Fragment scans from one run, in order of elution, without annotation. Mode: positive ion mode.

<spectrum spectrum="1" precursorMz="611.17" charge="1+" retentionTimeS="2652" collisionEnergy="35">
<peaks>
  <peak mz="174.18" intensity="31"/>
  <peak mz="195.12" intensity="145"/>
  <peak mz="196.18" intensity="57"/>
  <peak mz="236.15" intensity="61"/>
  <peak mz="237.25" intensity="52"/>
  <peak mz="365.23" intensity="40"/>
  <peak mz="366.18" intensity="114"/>
  <peak mz="367.25" intensity="39"/>
  <peak mz="368.31" intensity="31"/>
  <peak mz="369.21" intensity="65"/>
  <peak mz="397.24" intensity="451"/>
  <peak mz="398.25" intensity="999"/>
  <peak mz="399.30" intensity="136"/>
  <peak mz="436.30" intensity="85"/>
  <peak mz="437.27" intensity="102"/>
  <peak mz="448.23" intensity="429"/>
  <peak mz="449.24" intensity="945"/>
  <peak mz="450.31" intensity="156"/>
  <peak mz="578.23" intensity="297"/>
  <peak mz="579.33" intensity="56"/>
  <peak mz="592.33" intensity="36"/>
  <peak mz="593.35" intensity="49"/>
</peaks>
</spectrum>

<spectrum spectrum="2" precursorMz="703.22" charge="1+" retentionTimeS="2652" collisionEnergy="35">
<peaks>
  <peak mz="223.09" intensity="113"/>
  <peak mz="267.08" intensity="207"/>
  <peak mz="268.10" intensity="97"/>
  <peak mz="281.11" intensity="231"/>
  <peak mz="282.14" intensity="173"/>
  <peak mz="297.03" intensity="216"/>
  <peak mz="314.42" intensity="92"/>
  <peak mz="341.07" intensity="272"/>
  <peak mz="342.11" intensity="200"/>
  <peak mz="355.04" intensity="320"/>
  <peak mz="356.12" intensity="213"/>
  <peak mz="370.98" intensity="617"/>
  <peak mz="372.02" intensity="243"/>
  <peak mz="428.98" intensity="999"/>
  <peak mz="430.03" intensity="707"/>
  <peak mz="444.93" intensity="807"/>
  <peak mz="446.02" intensity="636"/>
  <peak mz="519.86" intensity="104"/>
  <peak mz="666.59" intensity="632"/>
  <peak mz="667.64" intensity="499"/>
  <peak mz="684.10" intensity="129"/>
  <peak mz="685.33" intensity="119"/>
</peaks>
</spectrum>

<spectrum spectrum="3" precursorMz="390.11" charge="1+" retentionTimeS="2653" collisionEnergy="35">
<peaks>
  <peak mz="135.22" intensity="75"/>
  <peak mz="137.04" intensity="345"/>
  <peak mz="164.15" intensity="177"/>
  <peak mz="165.21" intensity="83"/>
  <peak mz="223.07" intensity="86"/>
  <peak mz="262.79" intensity="72"/>
  <peak mz="282.26" intensity="87"/>
  <peak mz="298.04" intensity="304"/>
  <peak mz="307.98" intensity="999"/>
  <peak mz="322.16" intensity="166"/>
  <peak mz="329.45" intensity="100"/>
  <peak mz="333.90" intensity="113"/>
  <peak mz="352.24" intensity="127"/>
  <peak mz="354.08" intensity="113"/>
  <peak mz="362.84" intensity="151"/>
  <peak mz="371.34" intensity="407"/>
  <peak mz="372.27" intensity="723"/>
  <peak mz="375.14" intensity="105"/>
  <peak mz="375.95" intensity="61"/>
  <peak mz="380.31" intensity="85"/>
  <peak mz="381.55" intensity="67"/>
  <peak mz="390.41" intensity="91"/>
</peaks>
</spectrum>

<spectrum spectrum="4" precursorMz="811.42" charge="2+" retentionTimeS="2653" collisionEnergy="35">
<peaks>
  <peak mz="666.04" intensity="200"/>
  <peak mz="679.82" intensity="322"/>
  <peak mz="680.43" intensity="349"/>
  <peak mz="681.06" intensity="130"/>
  <peak mz="722.62" intensity="207"/>
  <peak mz="727.65" intensity="74"/>
  <peak mz="728.56" intensity="49"/>
  <peak mz="736.36" intensity="999"/>
  <peak mz="737.06" intensity="865"/>
  <peak mz="737.88" intensity="61"/>
  <peak mz="788.15" intensity="298"/>
  <peak mz="789.04" intensity="92"/>
  <peak mz="792.84" intensity="57"/>
  <peak mz="793.66" intensity="105"/>
  <peak mz="801.70" intensity="99"/>
  <peak mz="994.42" intensity="60"/>
  <peak mz="1065.51" intensity="130"/>
  <peak mz="1066.62" intensity="63"/>
  <peak mz="1164.52" intensity="265"/>
  <peak mz="1165.48" intensity="143"/>
  <peak mz="1221.49" intensity="111"/>
  <peak mz="1222.59" intensity="71"/>
</peaks>
</spectrum>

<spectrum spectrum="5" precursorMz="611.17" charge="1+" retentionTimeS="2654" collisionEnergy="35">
<peaks>
  <peak mz="195.13" intensity="114"/>
  <peak mz="196.17" intensity="42"/>
  <peak mz="224.22" intensity="26"/>
  <peak mz="236.24" intensity="46"/>
  <peak mz="237.24" intensity="30"/>
  <peak mz="365.28" intensity="58"/>
  <peak mz="366.28" intensity="106"/>
  <peak mz="368.20" intensity="53"/>
  <peak mz="369.17" intensity="86"/>
  <peak mz="397.25" intensity="419"/>
  <peak mz="398.24" intensity="898"/>
  <peak mz="399.27" intensity="147"/>
  <peak mz="436.19" intensity="57"/>
  <peak mz="437.18" intensity="141"/>
  <peak mz="438.29" intensity="28"/>
  <peak mz="448.17" intensity="388"/>
  <peak mz="449.20" intensity="999"/>
  <peak mz="450.29" intensity="155"/>
  <peak mz="578.32" intensity="267"/>
  <peak mz="579.31" intensity="56"/>
  <peak mz="592.29" intensity="30"/>
  <peak mz="593.26" intensity="55"/>
</peaks>
</spectrum>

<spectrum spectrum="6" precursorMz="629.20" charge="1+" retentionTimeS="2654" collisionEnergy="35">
<peaks>
  <peak mz="223.01" intensity="156"/>
  <peak mz="267.05" intensity="233"/>
  <peak mz="279.39" intensity="152"/>
  <peak mz="355.96" intensity="190"/>
  <peak mz="371.03" intensity="238"/>
  <peak mz="372.10" intensity="120"/>
  <peak mz="406.17" intensity="167"/>
  <peak mz="415.41" intensity="127"/>
  <peak mz="416.41" intensity="116"/>
  <peak mz="437.47" intensity="96"/>
  <peak mz="446.10" intensity="102"/>
  <peak mz="567.56" intensity="95"/>
  <peak mz="579.79" intensity="139"/>
  <peak mz="583.33" intensity="202"/>
  <peak mz="584.71" intensity="94"/>
  <peak mz="590.72" intensity="125"/>
  <peak mz="593.23" intensity="135"/>
  <peak mz="596.83" intensity="104"/>
  <peak mz="597.46" intensity="103"/>
  <peak mz="605.62" intensity="185"/>
  <peak mz="610.45" intensity="999"/>
  <peak mz="611.32" intensity="698"/>
</peaks>
</spectrum>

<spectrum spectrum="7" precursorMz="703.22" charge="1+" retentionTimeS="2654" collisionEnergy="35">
<peaks>
  <peak mz="206.96" intensity="106"/>
  <peak mz="223.10" intensity="184"/>
  <peak mz="267.01" intensity="171"/>
  <peak mz="281.16" intensity="264"/>
  <peak mz="282.23" intensity="113"/>
  <peak mz="297.05" intensity="138"/>
  <peak mz="298.10" intensity="81"/>
  <peak mz="326.14" intensity="97"/>
  <peak mz="341.02" intensity="243"/>
  <peak mz="342.09" intensity="146"/>
  <peak mz="355.03" intensity="319"/>
  <peak mz="356.08" intensity="213"/>
  <peak mz="370.94" intensity="672"/>
  <peak mz="372.06" intensity="294"/>
  <peak mz="428.97" intensity="999"/>
  <peak mz="430.05" intensity="630"/>
  <peak mz="444.92" intensity="771"/>
  <peak mz="445.91" intensity="545"/>
  <peak mz="518.97" intensity="79"/>
  <peak mz="666.46" intensity="474"/>
  <peak mz="667.53" intensity="659"/>
  <peak mz="685.32" intensity="89"/>
</peaks>
</spectrum>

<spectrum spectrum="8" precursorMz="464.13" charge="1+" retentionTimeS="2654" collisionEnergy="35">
<peaks>
  <peak mz="179.09" intensity="56"/>
  <peak mz="192.07" intensity="86"/>
  <peak mz="193.07" intensity="407"/>
  <peak mz="194.14" intensity="433"/>
  <peak mz="195.12" intensity="999"/>
  <peak mz="196.05" intensity="50"/>
  <peak mz="206.95" intensity="167"/>
  <peak mz="208.23" intensity="558"/>
  <peak mz="209.06" intensity="955"/>
  <peak mz="210.16" intensity="142"/>
  <peak mz="211.11" intensity="99"/>
  <peak mz="226.29" intensity="71"/>
  <peak mz="227.10" intensity="59"/>
  <peak mz="330.27" intensity="55"/>
  <peak mz="416.31" intensity="63"/>
  <peak mz="420.39" intensity="77"/>
  <peak mz="445.29" intensity="455"/>
  <peak mz="446.30" intensity="200"/>
  <peak mz="449.07" intensity="53"/>
  <peak mz="454.37" intensity="58"/>
  <peak mz="455.36" intensity="55"/>
  <peak mz="464.29" intensity="53"/>
</peaks>
</spectrum>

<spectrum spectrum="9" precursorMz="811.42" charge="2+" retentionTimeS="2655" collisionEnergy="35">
<peaks>
  <peak mz="308.26" intensity="33"/>
  <peak mz="666.05" intensity="111"/>
  <peak mz="679.79" intensity="245"/>
  <peak mz="680.51" intensity="329"/>
  <peak mz="681.46" intensity="38"/>
  <peak mz="722.65" intensity="132"/>
  <peak mz="723.48" intensity="30"/>
  <peak mz="728.01" intensity="44"/>
  <peak mz="736.58" intensity="999"/>
  <peak mz="737.47" intensity="194"/>
  <peak mz="788.09" intensity="183"/>
  <peak mz="788.99" intensity="34"/>
  <peak mz="793.58" intensity="77"/>
  <peak mz="794.62" intensity="33"/>
  <peak mz="801.78" intensity="63"/>
  <peak mz="994.46" intensity="33"/>
  <peak mz="1065.53" intensity="72"/>
  <peak mz="1066.52" intensity="46"/>
  <peak mz="1164.50" intensity="180"/>
  <peak mz="1165.56" intensity="109"/>
  <peak mz="1221.61" intensity="67"/>
  <peak mz="1222.58" intensity="43"/>
</peaks>
</spectrum>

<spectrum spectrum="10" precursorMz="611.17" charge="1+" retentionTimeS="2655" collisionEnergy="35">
<peaks>
  <peak mz="195.07" intensity="129"/>
  <peak mz="196.12" intensity="80"/>
  <peak mz="236.25" intensity="63"/>
  <peak mz="337.32" intensity="45"/>
  <peak mz="365.44" intensity="86"/>
  <peak mz="366.22" intensity="90"/>
  <peak mz="368.27" intensity="67"/>
  <peak mz="369.34" intensity="99"/>
  <peak mz="397.34" intensity="446"/>
  <peak mz="398.30" intensity="941"/>
  <peak mz="399.37" intensity="131"/>
  <peak mz="435.34" intensity="34"/>
  <peak mz="436.28" intensity="61"/>
  <peak mz="437.28" intensity="122"/>
  <peak mz="448.23" intensity="436"/>
  <peak mz="449.25" intensity="999"/>
  <peak mz="450.32" intensity="179"/>
  <peak mz="577.58" intensity="33"/>
  <peak mz="578.30" intensity="335"/>
  <peak mz="579.33" intensity="85"/>
  <peak mz="592.42" intensity="40"/>
  <peak mz="593.43" intensity="47"/>
</peaks>
</spectrum>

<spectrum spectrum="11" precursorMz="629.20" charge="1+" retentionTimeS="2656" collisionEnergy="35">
<peaks>
  <peak mz="296.23" intensity="165"/>
  <peak mz="355.15" intensity="168"/>
  <peak mz="356.16" intensity="450"/>
  <peak mz="370.89" intensity="316"/>
  <peak mz="371.98" intensity="326"/>
  <peak mz="383.31" intensity="155"/>
  <peak mz="388.96" intensity="162"/>
  <peak mz="401.36" intensity="260"/>
  <peak mz="415.25" intensity="263"/>
  <peak mz="416.25" intensity="209"/>
  <peak mz="522.86" intensity="136"/>
  <peak mz="555.82" intensity="138"/>
  <peak mz="580.32" intensity="227"/>
  <peak mz="582.58" intensity="175"/>
  <peak mz="583.47" intensity="231"/>
  <peak mz="592.41" intensity="141"/>
  <peak mz="593.44" intensity="505"/>
  <peak mz="596.77" intensity="145"/>
  <peak mz="610.36" intensity="999"/>
  <peak mz="611.23" intensity="963"/>
  <peak mz="612.62" intensity="145"/>
  <peak mz="619.56" intensity="255"/>
</peaks>
</spectrum>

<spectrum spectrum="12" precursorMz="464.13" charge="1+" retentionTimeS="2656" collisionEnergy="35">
<peaks>
  <peak mz="193.03" intensity="286"/>
  <peak mz="194.09" intensity="229"/>
  <peak mz="195.06" intensity="999"/>
  <peak mz="196.18" intensity="60"/>
  <peak mz="207.10" intensity="108"/>
  <peak mz="208.27" intensity="313"/>
  <peak mz="209.13" intensity="762"/>
  <peak mz="210.07" intensity="101"/>
  <peak mz="211.04" intensity="216"/>
  <peak mz="212.36" intensity="47"/>
  <peak mz="225.04" intensity="40"/>
  <peak mz="226.99" intensity="148"/>
  <peak mz="249.09" intensity="47"/>
  <peak mz="281.40" intensity="38"/>
  <peak mz="322.16" intensity="44"/>
  <peak mz="384.12" intensity="32"/>
  <peak mz="407.05" intensity="52"/>
  <peak mz="445.36" intensity="177"/>
  <peak mz="446.23" intensity="163"/>
  <peak mz="452.14" intensity="118"/>
  <peak mz="454.46" intensity="40"/>
  <peak mz="464.05" intensity="61"/>
</peaks>
</spectrum>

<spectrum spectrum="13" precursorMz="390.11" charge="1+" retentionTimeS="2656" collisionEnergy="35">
<peaks>
  <peak mz="119.08" intensity="110"/>
  <peak mz="137.02" intensity="273"/>
  <peak mz="148.98" intensity="125"/>
  <peak mz="164.22" intensity="93"/>
  <peak mz="223.22" intensity="73"/>
  <peak mz="251.15" intensity="77"/>
  <peak mz="281.30" intensity="83"/>
  <peak mz="282.18" intensity="191"/>
  <peak mz="297.08" intensity="303"/>
  <peak mz="297.98" intensity="999"/>
  <peak mz="307.14" intensity="293"/>
  <peak mz="308.04" intensity="358"/>
  <peak mz="322.11" intensity="290"/>
  <peak mz="330.53" intensity="98"/>
  <peak mz="341.32" intensity="95"/>
  <peak mz="344.27" intensity="138"/>
  <peak mz="354.26" intensity="79"/>
  <peak mz="360.16" intensity="105"/>
  <peak mz="362.12" intensity="97"/>
  <peak mz="371.57" intensity="519"/>
  <peak mz="372.40" intensity="641"/>
  <peak mz="375.00" intensity="107"/>
</peaks>
</spectrum>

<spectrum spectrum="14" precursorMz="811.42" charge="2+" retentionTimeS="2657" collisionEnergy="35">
<peaks>
  <peak mz="666.07" intensity="128"/>
  <peak mz="666.96" intensity="26"/>
  <peak mz="679.85" intensity="276"/>
  <peak mz="680.58" intensity="269"/>
  <peak mz="722.68" intensity="128"/>
  <peak mz="723.59" intensity="27"/>
  <peak mz="727.69" intensity="48"/>
  <peak mz="736.60" intensity="999"/>
  <peak mz="737.47" intensity="176"/>
  <peak mz="788.05" intensity="179"/>
  <peak mz="788.98" intensity="34"/>
  <peak mz="793.13" intensity="87"/>
  <peak mz="794.21" intensity="49"/>
  <peak mz="802.06" intensity="46"/>
  <peak mz="994.50" intensity="42"/>
  <peak mz="1065.50" intensity="75"/>
  <peak mz="1066.54" intensity="39"/>
  <peak mz="1164.56" intensity="181"/>
  <peak mz="1165.55" intensity="101"/>
  <peak mz="1166.61" intensity="36"/>
  <peak mz="1221.59" intensity="74"/>
  <peak mz="1222.59" intensity="43"/>
</peaks>
</spectrum>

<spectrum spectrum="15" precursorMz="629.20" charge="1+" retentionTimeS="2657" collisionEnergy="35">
<peaks>
  <peak mz="207.08" intensity="96"/>
  <peak mz="355.35" intensity="163"/>
  <peak mz="356.06" intensity="204"/>
  <peak mz="370.88" intensity="123"/>
  <peak mz="371.99" intensity="325"/>
  <peak mz="388.90" intensity="124"/>
  <peak mz="415.36" intensity="135"/>
  <peak mz="416.19" intensity="104"/>
  <peak mz="444.52" intensity="119"/>
  <peak mz="445.96" intensity="229"/>
  <peak mz="478.22" intensity="103"/>
  <peak mz="516.25" intensity="95"/>
  <peak mz="568.35" intensity="181"/>
  <peak mz="582.43" intensity="152"/>
  <peak mz="583.12" intensity="118"/>
  <peak mz="593.42" intensity="236"/>
  <peak mz="600.55" intensity="107"/>
  <peak mz="607.68" intensity="176"/>
  <peak mz="610.42" intensity="999"/>
  <peak mz="611.43" intensity="606"/>
  <peak mz="614.40" intensity="104"/>
  <peak mz="619.82" intensity="116"/>
</peaks>
</spectrum>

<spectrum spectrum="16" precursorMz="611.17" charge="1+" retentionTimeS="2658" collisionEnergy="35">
<peaks>
  <peak mz="195.03" intensity="100"/>
  <peak mz="196.18" intensity="49"/>
  <peak mz="224.21" intensity="39"/>
  <peak mz="236.15" intensity="61"/>
  <peak mz="237.28" intensity="49"/>
  <peak mz="365.25" intensity="56"/>
  <peak mz="366.21" intensity="118"/>
  <peak mz="367.17" intensity="43"/>
  <peak mz="368.19" intensity="74"/>
  <peak mz="369.22" intensity="92"/>
  <peak mz="397.21" intensity="434"/>
  <peak mz="398.23" intensity="981"/>
  <peak mz="399.31" intensity="140"/>
  <peak mz="436.15" intensity="58"/>
  <peak mz="437.12" intensity="129"/>
  <peak mz="448.23" intensity="441"/>
  <peak mz="449.20" intensity="999"/>
  <peak mz="450.32" intensity="154"/>
  <peak mz="577.53" intensity="34"/>
  <peak mz="578.30" intensity="309"/>
  <peak mz="579.29" intensity="70"/>
  <peak mz="593.30" intensity="45"/>
</peaks>
</spectrum>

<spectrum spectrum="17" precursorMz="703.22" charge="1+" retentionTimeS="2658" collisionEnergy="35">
<peaks>
  <peak mz="207.10" intensity="115"/>
  <peak mz="223.08" intensity="205"/>
  <peak mz="251.02" intensity="85"/>
  <peak mz="267.04" intensity="222"/>
  <peak mz="268.07" intensity="83"/>
  <peak mz="281.09" intensity="277"/>
  <peak mz="282.14" intensity="137"/>
  <peak mz="297.05" intensity="97"/>
  <peak mz="341.16" intensity="287"/>
  <peak mz="342.18" intensity="122"/>
  <peak mz="355.02" intensity="348"/>
  <peak mz="356.08" intensity="208"/>
  <peak mz="370.96" intensity="542"/>
  <peak mz="371.98" intensity="262"/>
  <peak mz="429.05" intensity="999"/>
  <peak mz="430.11" intensity="522"/>
  <peak mz="444.89" intensity="822"/>
  <peak mz="445.91" intensity="452"/>
  <peak mz="665.81" intensity="124"/>
  <peak mz="666.56" intensity="540"/>
  <peak mz="667.50" intensity="508"/>
  <peak mz="684.26" intensity="119"/>
</peaks>
</spectrum>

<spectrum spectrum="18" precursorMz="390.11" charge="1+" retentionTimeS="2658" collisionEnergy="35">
<peaks>
  <peak mz="119.10" intensity="142"/>
  <peak mz="135.23" intensity="83"/>
  <peak mz="137.02" intensity="999"/>
  <peak mz="164.16" intensity="164"/>
  <peak mz="165.14" intensity="121"/>
  <peak mz="214.20" intensity="100"/>
  <peak mz="250.72" intensity="90"/>
  <peak mz="307.99" intensity="602"/>
  <peak mz="322.03" intensity="125"/>
  <peak mz="344.11" intensity="205"/>
  <peak mz="345.12" intensity="128"/>
  <peak mz="353.43" intensity="139"/>
  <peak mz="354.45" intensity="85"/>
  <peak mz="360.44" intensity="85"/>
  <peak mz="362.05" intensity="111"/>
  <peak mz="367.17" intensity="149"/>
  <peak mz="371.31" intensity="606"/>
  <peak mz="372.31" intensity="685"/>
  <peak mz="374.78" intensity="107"/>
  <peak mz="380.60" intensity="98"/>
  <peak mz="381.66" intensity="226"/>
  <peak mz="389.71" intensity="98"/>
</peaks>
</spectrum>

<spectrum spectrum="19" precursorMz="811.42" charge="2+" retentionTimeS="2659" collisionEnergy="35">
<peaks>
  <peak mz="456.24" intensity="26"/>
  <peak mz="665.76" intensity="80"/>
  <peak mz="666.55" intensity="81"/>
  <peak mz="680.11" intensity="500"/>
  <peak mz="681.09" intensity="119"/>
  <peak mz="722.39" intensity="70"/>
  <peak mz="723.08" intensity="74"/>
  <peak mz="736.59" intensity="999"/>
  <peak mz="737.54" intensity="193"/>
  <peak mz="788.19" intensity="184"/>
  <peak mz="789.22" intensity="39"/>
  <peak mz="793.20" intensity="88"/>
  <peak mz="794.01" intensity="45"/>
  <peak mz="801.71" intensity="53"/>
  <peak mz="994.48" intensity="39"/>
  <peak mz="1065.55" intensity="69"/>
  <peak mz="1066.50" intensity="45"/>
  <peak mz="1164.60" intensity="164"/>
  <peak mz="1165.59" intensity="91"/>
  <peak mz="1166.64" intensity="30"/>
  <peak mz="1221.52" intensity="50"/>
  <peak mz="1222.61" intensity="48"/>
</peaks>
</spectrum>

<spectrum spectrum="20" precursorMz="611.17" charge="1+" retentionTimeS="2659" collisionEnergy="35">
<peaks>
  <peak mz="195.21" intensity="105"/>
  <peak mz="196.22" intensity="63"/>
  <peak mz="236.18" intensity="58"/>
  <peak mz="237.19" intensity="47"/>
  <peak mz="337.31" intensity="27"/>
  <peak mz="365.49" intensity="78"/>
  <peak mz="366.31" intensity="121"/>
  <peak mz="367.37" intensity="34"/>
  <peak mz="368.17" intensity="49"/>
  <peak mz="369.20" intensity="84"/>
  <peak mz="397.26" intensity="410"/>
  <peak mz="398.24" intensity="956"/>
  <peak mz="399.21" intensity="146"/>
  <peak mz="436.16" intensity="74"/>
  <peak mz="437.25" intensity="118"/>
  <peak mz="448.21" intensity="407"/>
  <peak mz="449.21" intensity="999"/>
  <peak mz="450.21" intensity="166"/>
  <peak mz="578.25" intensity="325"/>
  <peak mz="579.28" intensity="72"/>
  <peak mz="592.33" intensity="32"/>
  <peak mz="593.30" intensity="34"/>
</peaks>
</spectrum>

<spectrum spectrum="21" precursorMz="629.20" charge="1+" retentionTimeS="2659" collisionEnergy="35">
<peaks>
  <peak mz="222.53" intensity="167"/>
  <peak mz="281.20" intensity="123"/>
  <peak mz="282.25" intensity="129"/>
  <peak mz="342.12" intensity="155"/>
  <peak mz="355.08" intensity="236"/>
  <peak mz="371.27" intensity="399"/>
  <peak mz="371.96" intensity="540"/>
  <peak mz="384.30" intensity="123"/>
  <peak mz="415.06" intensity="197"/>
  <peak mz="500.94" intensity="134"/>
  <peak mz="568.46" intensity="170"/>
  <peak mz="579.30" intensity="202"/>
  <peak mz="583.88" intensity="204"/>
  <peak mz="587.35" intensity="206"/>
  <peak mz="591.83" intensity="160"/>
  <peak mz="593.55" intensity="523"/>
  <peak mz="598.67" intensity="204"/>
  <peak mz="600.18" intensity="169"/>
  <peak mz="605.53" intensity="128"/>
  <peak mz="610.43" intensity="999"/>
  <peak mz="611.43" intensity="941"/>
  <peak mz="620.89" intensity="186"/>
</peaks>
</spectrum>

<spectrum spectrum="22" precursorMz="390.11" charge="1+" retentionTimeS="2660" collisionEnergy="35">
<peaks>
  <peak mz="119.16" intensity="187"/>
  <peak mz="137.13" intensity="999"/>
  <peak mz="138.07" intensity="186"/>
  <peak mz="153.16" intensity="267"/>
  <peak mz="164.16" intensity="150"/>
  <peak mz="165.19" intensity="126"/>
  <peak mz="176.11" intensity="96"/>
  <peak mz="177.99" intensity="104"/>
  <peak mz="207.19" intensity="100"/>
  <peak mz="235.27" intensity="94"/>
  <peak mz="274.36" intensity="96"/>
  <peak mz="307.06" intensity="94"/>
  <peak mz="308.01" intensity="829"/>
  <peak mz="311.52" intensity="95"/>
  <peak mz="343.30" intensity="119"/>
  <peak mz="344.20" intensity="95"/>
  <peak mz="360.28" intensity="86"/>
  <peak mz="361.31" intensity="106"/>
  <peak mz="371.26" intensity="384"/>
  <peak mz="372.31" intensity="456"/>
  <peak mz="375.99" intensity="113"/>
  <peak mz="380.67" intensity="336"/>
</peaks>
</spectrum>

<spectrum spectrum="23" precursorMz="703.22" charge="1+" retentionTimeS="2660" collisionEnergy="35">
<peaks>
  <peak mz="223.07" intensity="178"/>
  <peak mz="250.82" intensity="92"/>
  <peak mz="267.11" intensity="214"/>
  <peak mz="268.12" intensity="111"/>
  <peak mz="281.09" intensity="382"/>
  <peak mz="282.12" intensity="105"/>
  <peak mz="296.96" intensity="258"/>
  <peak mz="297.94" intensity="132"/>
  <peak mz="340.95" intensity="341"/>
  <peak mz="342.02" intensity="221"/>
  <peak mz="355.07" intensity="427"/>
  <peak mz="356.11" intensity="209"/>
  <peak mz="370.89" intensity="568"/>
  <peak mz="371.95" intensity="479"/>
  <peak mz="428.97" intensity="891"/>
  <peak mz="430.04" intensity="917"/>
  <peak mz="444.93" intensity="999"/>
  <peak mz="445.96" intensity="726"/>
  <peak mz="666.62" intensity="595"/>
  <peak mz="667.63" intensity="707"/>
  <peak mz="684.52" intensity="150"/>
  <peak mz="685.35" intensity="229"/>
</peaks>
</spectrum>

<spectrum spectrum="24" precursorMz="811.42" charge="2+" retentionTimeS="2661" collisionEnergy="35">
<peaks>
  <peak mz="308.21" intensity="37"/>
  <peak mz="666.09" intensity="147"/>
  <peak mz="680.10" intensity="531"/>
  <peak mz="681.08" intensity="76"/>
  <peak mz="722.69" intensity="149"/>
  <peak mz="727.65" intensity="42"/>
  <peak mz="728.51" intensity="32"/>
  <peak mz="736.59" intensity="999"/>
  <peak mz="737.47" intensity="148"/>
  <peak mz="788.06" intensity="193"/>
  <peak mz="789.11" intensity="42"/>
  <peak mz="793.17" intensity="60"/>
  <peak mz="794.05" intensity="63"/>
  <peak mz="801.91" intensity="41"/>
  <peak mz="994.51" intensity="40"/>
  <peak mz="1065.51" intensity="74"/>
  <peak mz="1066.50" intensity="55"/>
  <peak mz="1164.56" intensity="164"/>
  <peak mz="1165.58" intensity="113"/>
  <peak mz="1166.67" intensity="35"/>
  <peak mz="1221.52" intensity="74"/>
  <peak mz="1222.61" intensity="46"/>
</peaks>
</spectrum>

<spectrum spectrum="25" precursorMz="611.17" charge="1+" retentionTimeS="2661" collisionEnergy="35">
<peaks>
  <peak mz="195.11" intensity="134"/>
  <peak mz="196.15" intensity="58"/>
  <peak mz="236.19" intensity="76"/>
  <peak mz="237.22" intensity="40"/>
  <peak mz="365.25" intensity="58"/>
  <peak mz="366.23" intensity="114"/>
  <peak mz="367.24" intensity="40"/>
  <peak mz="368.24" intensity="61"/>
  <peak mz="369.24" intensity="104"/>
  <peak mz="397.22" intensity="430"/>
  <peak mz="398.24" intensity="967"/>
  <peak mz="399.31" intensity="146"/>
  <peak mz="436.17" intensity="89"/>
  <peak mz="437.18" intensity="148"/>
  <peak mz="438.16" intensity="34"/>
  <peak mz="448.21" intensity="485"/>
  <peak mz="449.17" intensity="999"/>
  <peak mz="450.27" intensity="132"/>
  <peak mz="561.20" intensity="32"/>
  <peak mz="578.23" intensity="346"/>
  <peak mz="579.32" intensity="58"/>
  <peak mz="593.18" intensity="35"/>
</peaks>
</spectrum>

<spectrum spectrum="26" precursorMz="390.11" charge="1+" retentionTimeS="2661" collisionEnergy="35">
<peaks>
  <peak mz="119.16" intensity="131"/>
  <peak mz="135.05" intensity="82"/>
  <peak mz="136.18" intensity="194"/>
  <peak mz="137.00" intensity="999"/>
  <peak mz="138.06" intensity="116"/>
  <peak mz="153.08" intensity="134"/>
  <peak mz="164.20" intensity="142"/>
  <peak mz="279.11" intensity="93"/>
  <peak mz="298.03" intensity="81"/>
  <peak mz="307.98" intensity="780"/>
  <peak mz="319.21" intensity="85"/>
  <peak mz="333.18" intensity="100"/>
  <peak mz="347.30" intensity="80"/>
  <peak mz="354.37" intensity="136"/>
  <peak mz="358.31" intensity="162"/>
  <peak mz="361.51" intensity="196"/>
  <peak mz="362.34" intensity="126"/>
  <peak mz="363.47" intensity="77"/>
  <peak mz="369.20" intensity="80"/>
  <peak mz="371.41" intensity="530"/>
  <peak mz="372.40" intensity="666"/>
  <peak mz="375.16" intensity="168"/>
</peaks>
</spectrum>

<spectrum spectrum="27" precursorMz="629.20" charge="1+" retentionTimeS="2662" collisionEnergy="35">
<peaks>
  <peak mz="223.02" intensity="282"/>
  <peak mz="317.23" intensity="140"/>
  <peak mz="342.43" intensity="131"/>
  <peak mz="356.13" intensity="385"/>
  <peak mz="371.30" intensity="529"/>
  <peak mz="371.99" intensity="336"/>
  <peak mz="373.50" intensity="144"/>
  <peak mz="397.01" intensity="161"/>
  <peak mz="415.30" intensity="317"/>
  <peak mz="429.88" intensity="186"/>
  <peak mz="455.82" intensity="137"/>
  <peak mz="463.07" intensity="149"/>
  <peak mz="567.61" intensity="192"/>
  <peak mz="583.06" intensity="152"/>
  <peak mz="587.64" intensity="278"/>
  <peak mz="593.57" intensity="227"/>
  <peak mz="595.91" intensity="216"/>
  <peak mz="597.13" intensity="267"/>
  <peak mz="610.39" intensity="999"/>
  <peak mz="611.24" intensity="521"/>
  <peak mz="612.26" intensity="221"/>
  <peak mz="613.22" intensity="161"/>
</peaks>
</spectrum>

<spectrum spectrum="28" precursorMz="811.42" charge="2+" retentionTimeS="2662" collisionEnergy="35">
<peaks>
  <peak mz="665.83" intensity="83"/>
  <peak mz="666.63" intensity="78"/>
  <peak mz="680.09" intensity="500"/>
  <peak mz="680.89" intensity="84"/>
  <peak mz="722.35" intensity="70"/>
  <peak mz="723.07" intensity="75"/>
  <peak mz="727.70" intensity="42"/>
  <peak mz="728.56" intensity="41"/>
  <peak mz="736.62" intensity="999"/>
  <peak mz="737.60" intensity="162"/>
  <peak mz="788.06" intensity="180"/>
  <peak mz="789.12" intensity="55"/>
  <peak mz="793.30" intensity="91"/>
  <peak mz="794.21" intensity="49"/>
  <peak mz="994.50" intensity="40"/>
  <peak mz="1065.48" intensity="59"/>
  <peak mz="1066.51" intensity="42"/>
  <peak mz="1164.59" intensity="155"/>
  <peak mz="1165.59" intensity="96"/>
  <peak mz="1166.59" intensity="47"/>
  <peak mz="1221.54" intensity="66"/>
  <peak mz="1222.48" intensity="53"/>
</peaks>
</spectrum>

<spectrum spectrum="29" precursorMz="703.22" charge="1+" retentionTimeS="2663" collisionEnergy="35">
<peaks>
  <peak mz="207.07" intensity="159"/>
  <peak mz="223.15" intensity="136"/>
  <peak mz="267.10" intensity="207"/>
  <peak mz="268.03" intensity="98"/>
  <peak mz="281.10" intensity="259"/>
  <peak mz="282.10" intensity="122"/>
  <peak mz="297.11" intensity="272"/>
  <peak mz="341.06" intensity="317"/>
  <peak mz="342.10" intensity="191"/>
  <peak mz="355.02" intensity="351"/>
  <peak mz="356.15" intensity="212"/>
  <peak mz="370.96" intensity="586"/>
  <peak mz="372.01" intensity="282"/>
  <peak mz="429.03" intensity="937"/>
  <peak mz="430.04" intensity="690"/>
  <peak mz="444.91" intensity="999"/>
  <peak mz="445.95" intensity="599"/>
  <peak mz="558.51" intensity="105"/>
  <peak mz="666.61" intensity="714"/>
  <peak mz="667.64" intensity="684"/>
  <peak mz="684.24" intensity="162"/>
  <peak mz="685.24" intensity="165"/>
</peaks>
</spectrum>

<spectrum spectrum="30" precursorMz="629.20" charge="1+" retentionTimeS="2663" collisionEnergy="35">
<peaks>
  <peak mz="207.13" intensity="108"/>
  <peak mz="284.39" intensity="95"/>
  <peak mz="355.16" intensity="167"/>
  <peak mz="356.15" intensity="209"/>
  <peak mz="370.75" intensity="155"/>
  <peak mz="372.04" intensity="422"/>
  <peak mz="416.24" intensity="121"/>
  <peak mz="445.11" intensity="88"/>
  <peak mz="446.13" intensity="98"/>
  <peak mz="463.40" intensity="111"/>
  <peak mz="479.33" intensity="195"/>
  <peak mz="515.78" intensity="96"/>
  <peak mz="535.42" intensity="102"/>
  <peak mz="582.41" intensity="128"/>
  <peak mz="587.36" intensity="93"/>
  <peak mz="592.75" intensity="101"/>
  <peak mz="593.69" intensity="208"/>
  <peak mz="597.03" intensity="134"/>
  <peak mz="602.73" intensity="94"/>
  <peak mz="610.16" intensity="402"/>
  <peak mz="611.19" intensity="999"/>
  <peak mz="613.93" intensity="165"/>
</peaks>
</spectrum>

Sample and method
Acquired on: LTQ-FT (Thermo Fisher Scientific)
Sample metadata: blank injection
Data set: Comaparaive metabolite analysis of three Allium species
